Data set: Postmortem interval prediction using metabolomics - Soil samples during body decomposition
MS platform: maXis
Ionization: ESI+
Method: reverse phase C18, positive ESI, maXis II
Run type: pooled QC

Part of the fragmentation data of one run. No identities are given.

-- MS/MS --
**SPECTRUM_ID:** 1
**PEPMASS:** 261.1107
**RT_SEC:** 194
Peak ProductMz Height
1 170.1303 42
2 186.0625 158
3 236.9847 94
4 245.0691 39
5 261.1136 1000

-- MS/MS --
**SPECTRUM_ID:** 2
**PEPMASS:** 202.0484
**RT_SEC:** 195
Peak ProductMz Height
1 96.0420 131
2 111.0883 170
3 141.9622 151
4 199.0686 91
5 202.0481 1000

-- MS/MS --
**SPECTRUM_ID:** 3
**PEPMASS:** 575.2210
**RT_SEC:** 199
Peak ProductMz Height
1 219.0257 77
2 233.0789 133
3 255.0719 58
4 261.1097 181
5 337.0998 602
6 338.1074 146
7 365.0587 61
8 365.1300 1000
9 365.2392 64
10 366.1365 214

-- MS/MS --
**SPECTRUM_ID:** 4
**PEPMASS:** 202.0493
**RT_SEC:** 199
Peak ProductMz Height
1 160.9635 554
2 167.0785 730
3 179.0230 919
4 182.1285 1000

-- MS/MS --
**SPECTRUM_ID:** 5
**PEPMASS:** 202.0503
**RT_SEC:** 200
Peak ProductMz Height
1 95.0735 636
2 146.9642 333
3 157.1165 1000
4 159.9796 727
5 176.8735 697
6 177.9717 712

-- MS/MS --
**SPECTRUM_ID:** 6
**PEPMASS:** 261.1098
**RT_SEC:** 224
Peak ProductMz Height
1 149.0135 693
2 182.9870 1000
3 203.0701 371
4 204.7805 290
5 236.1477 564
6 242.1799 597

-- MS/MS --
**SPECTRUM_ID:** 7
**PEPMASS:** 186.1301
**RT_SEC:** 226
Peak ProductMz Height
1 163.1171 1000
2 181.0958 291
3 181.1275 855
4 182.1287 296

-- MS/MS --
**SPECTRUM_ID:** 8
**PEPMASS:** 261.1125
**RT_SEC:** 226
Peak ProductMz Height
1 228.0884 92
2 233.1718 111
3 257.0081 48
4 261.1089 1000

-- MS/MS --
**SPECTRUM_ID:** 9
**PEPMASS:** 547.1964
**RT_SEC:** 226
Peak ProductMz Height
1 133.9635 23
2 233.0724 136
3 249.9146 29
4 337.1065 1000
5 338.1078 122
6 339.1101 79
7 359.2187 21
8 458.9589 26

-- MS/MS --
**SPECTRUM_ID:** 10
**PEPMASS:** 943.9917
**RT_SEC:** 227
Peak ProductMz Height
1 307.1724 68
2 337.1148 78
3 368.4555 115
4 561.2561 92
5 565.9267 68
6 633.3344 78
7 635.0685 66
8 651.0812 76
9 778.8611 92
10 943.9845 1000

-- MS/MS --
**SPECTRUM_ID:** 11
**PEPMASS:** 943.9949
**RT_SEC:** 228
Peak ProductMz Height
1 159.0606 71
2 195.1218 104
3 237.9469 78
4 270.9473 59
5 338.1087 97
6 518.9476 68
7 631.3113 64
8 658.9894 101
9 714.0404 67
10 943.9990 1000

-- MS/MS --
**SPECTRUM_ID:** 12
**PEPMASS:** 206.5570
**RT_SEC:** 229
Peak ProductMz Height
1 105.0004 90
2 105.0352 1000
3 105.9996 132
4 108.0318 113
5 161.9303 109
6 179.0110 38
7 189.0252 84
8 205.0569 29

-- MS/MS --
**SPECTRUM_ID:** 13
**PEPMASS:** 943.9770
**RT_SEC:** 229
Peak ProductMz Height
1 218.9405 928
2 230.8595 1000
3 304.1760 772
4 338.1177 629
5 347.0059 728
6 433.7540 714
7 526.1481 728
8 576.2131 629
9 907.1169 829
10 940.9585 971

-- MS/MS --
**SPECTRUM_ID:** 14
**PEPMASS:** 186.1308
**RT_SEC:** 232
Peak ProductMz Height
1 99.0650 378
2 145.1026 189
3 161.9331 245
4 163.1091 1000
5 164.1184 538
6 169.0757 255
7 181.1288 849

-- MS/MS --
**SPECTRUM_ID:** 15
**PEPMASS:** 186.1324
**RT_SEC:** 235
Peak ProductMz Height
1 85.0586 173
2 101.9672 125
3 124.0910 228
4 127.0982 394
5 163.1203 529
6 164.1169 161
7 169.1610 154
8 181.1290 250
9 183.1221 127
10 186.1304 1000

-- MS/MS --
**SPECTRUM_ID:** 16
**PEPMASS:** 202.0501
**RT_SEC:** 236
Peak ProductMz Height
1 138.0489 554
2 185.1275 1000

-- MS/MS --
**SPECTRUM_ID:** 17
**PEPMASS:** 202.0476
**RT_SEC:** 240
Peak ProductMz Height
1 97.0627 244
2 113.0265 54
3 155.9521 95
4 160.9899 128
5 165.0953 107
6 185.1107 146
7 185.1345 134
8 187.0030 140
9 202.0508 1000

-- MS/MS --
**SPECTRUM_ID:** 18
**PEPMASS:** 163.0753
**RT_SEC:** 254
Peak ProductMz Height
1 105.0386 225
2 163.0776 1000

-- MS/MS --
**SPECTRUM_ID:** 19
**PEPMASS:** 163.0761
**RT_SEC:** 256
Peak ProductMz Height
1 105.0349 382
2 105.1862 28
3 119.0565 79
4 134.6080 41
5 163.0781 1000

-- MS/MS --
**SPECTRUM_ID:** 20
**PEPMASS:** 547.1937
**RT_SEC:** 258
Peak ProductMz Height
1 212.9826 30
2 226.0685 23
3 233.0806 99
4 298.0325 26
5 337.0385 102
6 337.0738 224
7 337.1050 1000
8 338.1023 101
9 339.0938 33
10 350.9753 25

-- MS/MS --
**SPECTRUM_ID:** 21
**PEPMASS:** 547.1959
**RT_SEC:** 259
Peak ProductMz Height
1 233.0433 28
2 233.0786 177
3 234.0841 46
4 235.0988 27
5 337.0064 29
6 337.1065 1000
7 338.1140 218
8 339.1123 39
9 342.9025 26
10 365.1208 26

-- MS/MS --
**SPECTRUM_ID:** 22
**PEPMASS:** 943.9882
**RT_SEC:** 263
Peak ProductMz Height
1 207.0449 89
2 310.9760 83
3 457.0408 80
4 531.8233 119
5 537.0450 99
6 677.3217 142
7 698.2228 89
8 763.0754 114
9 882.2845 101
10 944.0013 1000

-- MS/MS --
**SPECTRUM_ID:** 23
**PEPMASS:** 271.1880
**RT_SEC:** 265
Peak ProductMz Height
1 111.1124 102
2 169.1027 86
3 191.0422 93
4 200.1068 22
5 221.0732 47
6 225.0324 67
7 229.2112 78
8 252.1692 27
9 271.1910 1000

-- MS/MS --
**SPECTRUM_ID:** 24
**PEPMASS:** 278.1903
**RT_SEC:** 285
Peak ProductMz Height
1 91.0506 121
2 117.0683 188
3 155.0505 181
4 189.0736 184
5 191.0824 198
6 203.0821 74
7 217.0872 138
8 223.1577 152
9 233.1360 1000
10 234.1505 227

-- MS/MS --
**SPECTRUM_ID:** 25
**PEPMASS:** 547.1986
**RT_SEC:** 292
Peak ProductMz Height
1 195.1019 31
2 229.9374 25
3 233.0779 143
4 282.0965 25
5 334.0040 28
6 337.1031 1000
7 338.1086 159
8 339.0958 32
9 339.1232 38
10 433.9515 27

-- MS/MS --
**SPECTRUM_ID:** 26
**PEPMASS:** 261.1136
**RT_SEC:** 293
Peak ProductMz Height
1 161.1408 100
2 257.1492 25
3 258.2278 25
4 261.1108 1000

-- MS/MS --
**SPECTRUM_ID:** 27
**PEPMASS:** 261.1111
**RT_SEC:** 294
Peak ProductMz Height
1 151.1161 115
2 151.1723 41
3 221.0811 176
4 261.1137 1000

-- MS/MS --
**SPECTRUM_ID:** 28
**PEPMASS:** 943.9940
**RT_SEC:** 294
Peak ProductMz Height
1 261.0929 138
2 336.1100 101
3 380.9757 201
4 410.0529 138
5 528.9144 111
6 574.9443 124
7 663.3832 114
8 835.1760 218
9 921.4022 121
10 943.9850 1000

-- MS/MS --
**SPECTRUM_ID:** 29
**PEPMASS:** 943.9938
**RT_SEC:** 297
Peak ProductMz Height
1 337.0717 64
2 337.1015 165
3 360.0038 68
4 407.0396 80
5 500.8324 85
6 604.2051 71
7 650.2243 82
8 760.8705 72
9 872.3420 82
10 943.9975 1000

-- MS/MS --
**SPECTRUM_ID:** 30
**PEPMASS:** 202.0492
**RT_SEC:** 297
Peak ProductMz Height
1 116.9567 1000
2 124.8367 209
3 173.0806 442

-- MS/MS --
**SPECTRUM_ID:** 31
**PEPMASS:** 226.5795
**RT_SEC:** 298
Peak ProductMz Height
1 105.0270 500
2 149.1060 96
3 168.0877 342
4 181.9543 631
5 182.0846 202
6 211.0980 1000
7 212.0743 360
8 212.1071 623
9 215.0671 351

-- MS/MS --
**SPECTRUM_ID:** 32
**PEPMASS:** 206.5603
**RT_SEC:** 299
Peak ProductMz Height
1 154.0610 803
2 184.1087 853
3 204.0711 1000

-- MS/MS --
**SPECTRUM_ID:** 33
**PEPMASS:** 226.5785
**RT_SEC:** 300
Peak ProductMz Height
1 112.0934 225
2 125.0891 800
3 183.0707 550
4 184.1032 1000
5 187.0703 225
6 212.0543 525

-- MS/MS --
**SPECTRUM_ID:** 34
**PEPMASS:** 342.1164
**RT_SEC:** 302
Peak ProductMz Height
1 105.0093 88
2 105.0347 111
3 163.0549 439
4 163.0767 1000
5 164.0805 148
6 280.9572 70
7 302.2134 63
8 333.0821 74
9 334.0887 112
10 340.0594 76

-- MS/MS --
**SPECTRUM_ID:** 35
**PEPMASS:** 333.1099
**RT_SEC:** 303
Peak ProductMz Height
1 149.0597 660
2 212.0997 104
3 268.0583 154
4 268.0981 1000
5 269.0963 214
6 276.0932 185
7 280.0436 161
8 298.0779 102
9 316.0643 111
10 316.0929 241

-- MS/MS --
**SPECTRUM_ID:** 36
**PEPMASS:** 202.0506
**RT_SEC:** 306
Peak ProductMz Height
1 106.0460 192
2 109.1015 226
3 170.0999 218
4 202.0497 1000

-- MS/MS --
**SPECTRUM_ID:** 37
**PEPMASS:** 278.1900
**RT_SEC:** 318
Peak ProductMz Height
1 91.0563 316
2 105.0345 239
3 155.0925 206
4 205.0723 100
5 205.1007 115
6 218.0884 282
7 233.1095 273
8 233.1348 574
9 243.2186 268
10 278.1938 1000

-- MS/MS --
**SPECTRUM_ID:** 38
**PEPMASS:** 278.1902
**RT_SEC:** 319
Peak ProductMz Height
1 104.8792 103
2 174.1559 38
3 186.1458 40
4 215.0157 137
5 218.0957 90
6 233.1262 240
7 237.1439 103
8 259.1192 115
9 260.0454 153
10 278.1890 1000

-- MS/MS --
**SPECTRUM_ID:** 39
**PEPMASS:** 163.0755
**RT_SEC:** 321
Peak ProductMz Height
1 104.2478 49
2 105.0350 424
3 105.8108 85
4 163.0775 1000

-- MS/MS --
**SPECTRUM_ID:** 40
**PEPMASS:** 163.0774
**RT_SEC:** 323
Peak ProductMz Height
1 105.0197 208
2 105.0376 253
3 163.0771 1000

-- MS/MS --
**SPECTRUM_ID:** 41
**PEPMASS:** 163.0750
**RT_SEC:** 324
Peak ProductMz Height
1 105.0314 239
2 163.0734 1000

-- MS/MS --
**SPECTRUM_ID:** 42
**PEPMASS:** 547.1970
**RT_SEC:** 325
Peak ProductMz Height
1 174.9573 41
2 207.0926 53
3 233.0741 179
4 278.1435 38
5 285.3392 50
6 327.0110 38
7 336.9548 41
8 337.1049 1000
9 338.0788 110
10 338.1101 201

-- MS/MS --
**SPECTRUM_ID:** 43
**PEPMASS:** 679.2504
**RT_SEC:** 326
Peak ProductMz Height
1 337.0339 34
2 337.1062 566
3 338.0769 42
4 338.1080 122
5 365.1366 1000
6 366.0793 27
7 366.1392 249
8 367.1495 29

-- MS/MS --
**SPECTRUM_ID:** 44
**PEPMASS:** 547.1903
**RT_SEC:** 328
Peak ProductMz Height
1 233.0826 171
2 279.9593 41
3 336.1212 60
4 337.0453 58
5 337.1018 1000
6 338.0429 46
7 338.1100 295
8 339.0944 48
9 362.9228 37
10 365.1533 39

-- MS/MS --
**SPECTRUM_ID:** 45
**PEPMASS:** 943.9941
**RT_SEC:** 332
Peak ProductMz Height
1 224.0105 93
2 308.1362 125
3 337.1080 101
4 365.1412 85
5 373.1072 83
6 459.0624 81
7 512.3343 111
8 557.1254 89
9 703.0077 93
10 943.9882 1000

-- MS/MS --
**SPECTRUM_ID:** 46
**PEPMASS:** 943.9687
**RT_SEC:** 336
Peak ProductMz Height
1 317.1633 284
2 340.8724 493
3 365.0226 1000
4 399.1500 582
5 510.2491 985
6 549.2338 747
7 688.1160 597
8 701.8945 627
9 785.1376 463
10 924.9943 478

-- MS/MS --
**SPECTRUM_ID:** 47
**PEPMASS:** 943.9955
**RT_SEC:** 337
Peak ProductMz Height
1 95.0490 104
2 228.0165 80
3 236.9094 104
4 327.2274 116
5 337.1112 104
6 445.2319 97
7 563.9064 80
8 599.1926 87
9 661.0375 85
10 944.0043 1000

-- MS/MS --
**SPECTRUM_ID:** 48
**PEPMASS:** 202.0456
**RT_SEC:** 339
Peak ProductMz Height
1 89.0634 258
2 156.1308 175
3 163.0269 216
4 177.9670 216
5 183.1011 243
6 185.1173 205
7 202.0447 1000

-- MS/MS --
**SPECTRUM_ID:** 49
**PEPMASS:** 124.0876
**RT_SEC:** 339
Peak ProductMz Height
1 124.0394 312
2 124.0859 1000

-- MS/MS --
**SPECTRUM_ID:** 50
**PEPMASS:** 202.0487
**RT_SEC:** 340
Peak ProductMz Height
1 106.0428 106
2 125.1326 160
3 197.9900 94
4 202.0499 1000

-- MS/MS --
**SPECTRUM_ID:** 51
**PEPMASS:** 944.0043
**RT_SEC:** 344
Peak ProductMz Height
1 143.0730 416
2 212.1518 584
3 279.0779 443
4 337.1072 1000
5 363.2134 460
6 366.1521 407
7 487.1670 398
8 560.3146 416
9 593.3244 443
10 638.8575 504

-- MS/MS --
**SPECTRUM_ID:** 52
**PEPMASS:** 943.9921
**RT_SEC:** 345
Peak ProductMz Height
1 181.0309 913
2 255.9338 870
3 337.0655 804
4 352.9986 826
5 451.1056 696
6 526.9424 870
7 629.1419 978
8 631.9752 1000
9 651.0663 717
10 923.0082 826

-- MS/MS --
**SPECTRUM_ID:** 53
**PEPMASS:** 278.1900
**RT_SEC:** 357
Peak ProductMz Height
1 138.0925 130
2 160.9730 69
3 194.9259 51
4 237.1858 66
5 257.0901 107
6 259.1301 120
7 273.1309 161
8 278.1909 1000

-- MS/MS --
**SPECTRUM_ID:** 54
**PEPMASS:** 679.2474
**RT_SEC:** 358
Peak ProductMz Height
1 336.1272 22
2 337.1057 545
3 338.1089 89
4 365.0197 31
5 365.1382 1000
6 366.1400 279
7 367.1507 65

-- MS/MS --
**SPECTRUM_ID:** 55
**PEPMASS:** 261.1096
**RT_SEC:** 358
Peak ProductMz Height
1 128.0740 150
2 261.1101 1000

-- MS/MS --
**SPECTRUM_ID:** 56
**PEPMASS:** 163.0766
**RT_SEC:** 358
Peak ProductMz Height
1 105.0370 334
2 163.0730 1000

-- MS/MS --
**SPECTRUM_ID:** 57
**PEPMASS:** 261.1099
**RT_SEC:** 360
Peak ProductMz Height
1 181.0186 409
2 244.1283 1000

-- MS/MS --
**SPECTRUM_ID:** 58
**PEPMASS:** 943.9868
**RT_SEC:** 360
Peak ProductMz Height
1 83.0471 645
2 175.1115 693
3 277.1726 887
4 314.0473 709
5 337.1056 1000
6 421.2503 790
7 435.0063 564
8 619.3718 903
9 626.2388 645
10 861.6500 854

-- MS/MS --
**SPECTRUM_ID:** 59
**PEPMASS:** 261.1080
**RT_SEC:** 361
Peak ProductMz Height
1 177.4909 111
2 261.1074 1000

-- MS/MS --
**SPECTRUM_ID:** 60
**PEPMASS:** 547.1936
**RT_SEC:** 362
Peak ProductMz Height
1 178.0355 54
2 233.0485 79
3 233.0794 298
4 261.1080 52
5 336.1318 65
6 337.1093 1000
7 338.0448 76
8 338.1096 410
9 365.1521 61
10 513.1603 76

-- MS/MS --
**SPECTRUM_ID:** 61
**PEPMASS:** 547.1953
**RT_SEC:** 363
Peak ProductMz Height
1 231.0962 46
2 233.0888 277
3 234.0762 49
4 235.0857 47
5 308.9166 42
6 337.0539 311
7 337.1065 1000
8 337.9897 47
9 338.0944 299
10 339.1131 36

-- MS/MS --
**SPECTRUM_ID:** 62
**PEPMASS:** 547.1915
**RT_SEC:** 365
Peak ProductMz Height
1 233.0832 166
2 281.0865 54
3 299.9330 43
4 337.0323 72
5 337.1030 1000
6 338.0894 218
7 338.1087 203
8 339.2174 37
9 511.1403 38
10 530.0718 46

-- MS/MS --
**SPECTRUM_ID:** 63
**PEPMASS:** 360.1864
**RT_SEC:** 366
Peak ProductMz Height
1 105.0372 123
2 163.0491 187
3 163.0736 1000
4 164.0701 82
5 164.0803 109
6 179.0719 105
7 299.0905 54
8 299.2716 74
9 301.1566 101
10 305.1295 140

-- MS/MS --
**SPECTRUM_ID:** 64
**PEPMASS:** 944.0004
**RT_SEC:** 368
Peak ProductMz Height
1 243.0392 105
2 303.0485 139
3 337.1262 198
4 342.8577 139
5 350.9844 129
6 562.1856 99
7 598.3428 96
8 628.9703 134
9 725.1210 121
10 944.0063 1000

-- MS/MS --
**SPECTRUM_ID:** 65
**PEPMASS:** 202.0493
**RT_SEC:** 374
Peak ProductMz Height
1 94.0704 187
2 103.0813 192
3 184.1336 285
4 185.0471 213
5 202.0528 1000

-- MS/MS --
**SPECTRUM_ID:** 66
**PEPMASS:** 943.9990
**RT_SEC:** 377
Peak ProductMz Height
1 81.0644 306
2 169.0822 123
3 280.8477 139
4 305.1718 139
5 336.1999 191
6 337.1031 157
7 393.2133 151
8 619.7684 182
9 927.9871 167
10 944.0062 1000

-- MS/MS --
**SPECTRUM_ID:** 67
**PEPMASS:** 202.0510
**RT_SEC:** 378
Peak ProductMz Height
1 183.1005 38
2 202.0524 1000

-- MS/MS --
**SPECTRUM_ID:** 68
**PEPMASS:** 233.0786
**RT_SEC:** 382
Peak ProductMz Height
1 232.1118 39
2 232.8938 44
3 233.0183 110
4 233.0751 1000
5 233.2019 13

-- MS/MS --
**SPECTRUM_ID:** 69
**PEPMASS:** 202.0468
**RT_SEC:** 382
Peak ProductMz Height
1 167.0730 186
2 202.0479 1000

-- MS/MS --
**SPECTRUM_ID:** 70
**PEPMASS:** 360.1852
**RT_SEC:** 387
Peak ProductMz Height
1 163.0361 214
2 163.0766 1000
3 164.0833 273
4 179.0281 101
5 203.0805 131
6 215.0638 101
7 239.1429 142
8 290.0333 172
9 343.1460 107
10 356.2039 103

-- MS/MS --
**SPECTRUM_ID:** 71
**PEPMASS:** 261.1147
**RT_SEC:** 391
Peak ProductMz Height
1 205.0284 52
2 218.1038 116
3 261.1116 1000

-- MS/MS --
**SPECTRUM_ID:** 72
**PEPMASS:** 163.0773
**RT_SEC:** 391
Peak ProductMz Height
1 105.0357 206
2 106.0382 123
3 131.9755 162
4 163.0749 1000

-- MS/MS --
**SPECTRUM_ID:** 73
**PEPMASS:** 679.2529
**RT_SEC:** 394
Peak ProductMz Height
1 337.1055 559
2 338.1075 138
3 339.1142 23
4 365.1356 1000
5 366.1380 204
6 367.1433 37

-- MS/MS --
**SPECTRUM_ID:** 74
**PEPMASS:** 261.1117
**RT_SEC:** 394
Peak ProductMz Height
1 244.1722 97
2 261.1105 1000

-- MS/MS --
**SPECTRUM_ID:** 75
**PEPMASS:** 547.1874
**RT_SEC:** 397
Peak ProductMz Height
1 233.0813 128
2 234.0749 24
3 336.0655 26
4 337.1060 1000
5 338.0570 37
6 338.0974 175
7 353.0533 24
8 365.1520 34
9 377.1948 24
10 406.9895 32

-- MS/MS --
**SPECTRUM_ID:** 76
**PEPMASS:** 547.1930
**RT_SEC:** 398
Peak ProductMz Height
1 231.0596 47
2 233.0863 215
3 234.0681 49
4 309.1173 63
5 336.7990 54
6 337.1034 1000
7 337.2099 50
8 338.0836 110
9 338.1097 230
10 339.1173 70

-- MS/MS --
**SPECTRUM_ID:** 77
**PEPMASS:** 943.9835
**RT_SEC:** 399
Peak ProductMz Height
1 165.0779 691
2 298.1956 647
3 318.0634 1000
4 323.1652 485
5 337.1012 809
6 365.1420 662
7 429.1610 780
8 598.8580 471
9 699.0150 471
10 817.9548 941

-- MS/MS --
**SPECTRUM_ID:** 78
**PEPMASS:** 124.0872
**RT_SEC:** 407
Peak ProductMz Height
1 107.0515 137
2 124.0902 1000

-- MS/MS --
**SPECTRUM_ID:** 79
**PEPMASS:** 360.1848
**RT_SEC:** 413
Peak ProductMz Height
1 105.0359 83
2 106.0376 77
3 163.0779 1000
4 163.1049 103
5 164.0537 77
6 164.0850 119
7 167.9941 96
8 233.0707 112
9 322.9555 77
10 341.2545 96

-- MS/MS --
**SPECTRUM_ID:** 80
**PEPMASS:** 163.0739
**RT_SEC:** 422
Peak ProductMz Height
1 105.0380 540
2 163.0771 1000

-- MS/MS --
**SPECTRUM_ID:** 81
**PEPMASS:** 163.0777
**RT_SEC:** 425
Peak ProductMz Height
1 105.0335 729
2 163.0758 1000

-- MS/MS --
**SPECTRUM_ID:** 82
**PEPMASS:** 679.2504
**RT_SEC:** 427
Peak ProductMz Height
1 337.1060 538
2 338.1059 75
3 365.0447 33
4 365.1358 1000
5 366.1372 219
6 367.1279 25

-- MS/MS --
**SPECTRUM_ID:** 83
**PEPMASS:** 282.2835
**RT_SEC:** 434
Peak ProductMz Height
1 95.0814 414
2 97.0673 443
3 97.0894 514
4 121.1061 414
5 129.0804 357
6 169.0893 428
7 238.2550 364
8 245.2254 435
9 247.2224 350
10 265.2569 1000

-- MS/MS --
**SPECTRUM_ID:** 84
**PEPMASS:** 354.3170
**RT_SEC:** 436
Peak ProductMz Height
1 117.0603 235
2 131.0905 363
3 147.0881 271
4 222.0468 191
5 230.1442 227
6 275.2527 227
7 313.2961 550
8 331.2547 442
9 331.2986 1000
10 332.3024 363

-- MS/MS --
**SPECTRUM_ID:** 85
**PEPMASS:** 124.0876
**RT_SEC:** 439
Peak ProductMz Height
1 123.0316 56
2 123.0839 85
3 124.0882 1000

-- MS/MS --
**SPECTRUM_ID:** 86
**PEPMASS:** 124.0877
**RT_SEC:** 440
Peak ProductMz Height
1 84.0486 112
2 115.9415 32
3 124.0887 1000

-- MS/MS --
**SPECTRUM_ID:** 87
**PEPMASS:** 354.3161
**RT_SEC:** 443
Peak ProductMz Height
1 131.0810 169
2 135.0807 197
3 147.0878 232
4 155.1232 165
5 195.1868 162
6 230.1381 299
7 301.2556 173
8 331.2681 289
9 331.3027 1000
10 333.3077 180

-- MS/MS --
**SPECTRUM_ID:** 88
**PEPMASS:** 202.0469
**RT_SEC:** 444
Peak ProductMz Height
1 156.1075 106
2 183.1099 135
3 202.0485 1000

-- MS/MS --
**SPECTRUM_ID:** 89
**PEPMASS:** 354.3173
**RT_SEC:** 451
Peak ProductMz Height
1 181.1184 127
2 202.1363 131
3 222.0593 181
4 313.2787 243
5 314.2777 143
6 331.3077 1000
7 332.3005 350
8 349.2914 131
9 349.3178 116
10 354.3179 899

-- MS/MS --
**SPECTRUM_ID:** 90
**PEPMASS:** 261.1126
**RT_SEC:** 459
Peak ProductMz Height
1 128.8576 35
2 261.1089 1000

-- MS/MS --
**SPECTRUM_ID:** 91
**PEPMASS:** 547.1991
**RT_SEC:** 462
Peak ProductMz Height
1 233.0744 157
2 241.1228 91
3 337.0399 138
4 337.1075 1000
5 338.1118 280
6 339.1148 96
7 343.2163 83
8 344.0164 71
9 351.2549 104
10 365.1344 94

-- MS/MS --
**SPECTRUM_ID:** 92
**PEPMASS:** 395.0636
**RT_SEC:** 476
Peak ProductMz Height
1 221.0793 306
2 222.8651 119
3 332.9944 166
4 337.0457 162
5 337.1099 1000
6 338.0819 481
7 339.0099 145
8 339.0936 153
9 378.3482 162
10 393.2014 111

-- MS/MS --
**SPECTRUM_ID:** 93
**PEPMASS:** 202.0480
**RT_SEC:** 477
Peak ProductMz Height
1 136.0669 554
2 176.0905 1000

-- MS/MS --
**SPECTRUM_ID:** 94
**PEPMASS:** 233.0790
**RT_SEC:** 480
Peak ProductMz Height
1 181.5685 19
2 233.0774 1000

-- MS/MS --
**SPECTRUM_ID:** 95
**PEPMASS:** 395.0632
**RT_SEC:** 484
Peak ProductMz Height
1 83.0636 174
2 209.0825 188
3 271.1578 126
4 337.0081 92
5 337.0612 207
6 337.1004 1000
7 338.1124 165
8 340.0951 109

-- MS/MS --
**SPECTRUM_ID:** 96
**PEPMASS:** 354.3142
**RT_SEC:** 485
Peak ProductMz Height
1 95.0188 122
2 117.0676 138
3 233.0706 112
4 313.2970 282
5 314.2502 115
6 331.2556 157
7 331.3044 1000
8 332.3058 120
9 333.3168 169
10 352.2251 124

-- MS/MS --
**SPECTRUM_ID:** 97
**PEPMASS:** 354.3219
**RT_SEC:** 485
Peak ProductMz Height
1 127.0842 95
2 181.2034 106
3 233.0800 124
4 253.2934 92
5 255.2081 121
6 331.2339 150
7 331.2985 1000
8 332.2898 145
9 332.3094 123
10 354.3174 940

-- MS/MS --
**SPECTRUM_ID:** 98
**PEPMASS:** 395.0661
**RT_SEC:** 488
Peak ProductMz Height
1 226.9519 194
2 257.0152 73
3 258.9017 331
4 283.1560 238
5 299.0130 185
6 337.0551 206
7 337.0954 1000
8 337.1144 907
9 338.0869 153
10 338.1288 355

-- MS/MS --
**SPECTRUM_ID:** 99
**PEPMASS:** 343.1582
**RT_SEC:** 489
Peak ProductMz Height
1 102.0863 43
2 105.0333 624
3 148.1016 43
4 163.0741 1000
5 164.0761 251
6 165.1993 61
7 232.7401 40
8 341.1465 70
9 341.2380 52
10 341.3227 27

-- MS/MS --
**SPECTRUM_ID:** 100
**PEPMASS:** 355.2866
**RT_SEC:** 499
Peak ProductMz Height
1 77.0028 118
2 217.0675 328
3 223.0578 412
4 229.0873 126
5 233.0826 302
6 296.1536 378
7 331.3004 1000
8 333.3132 286
9 337.2361 370
10 353.2217 588
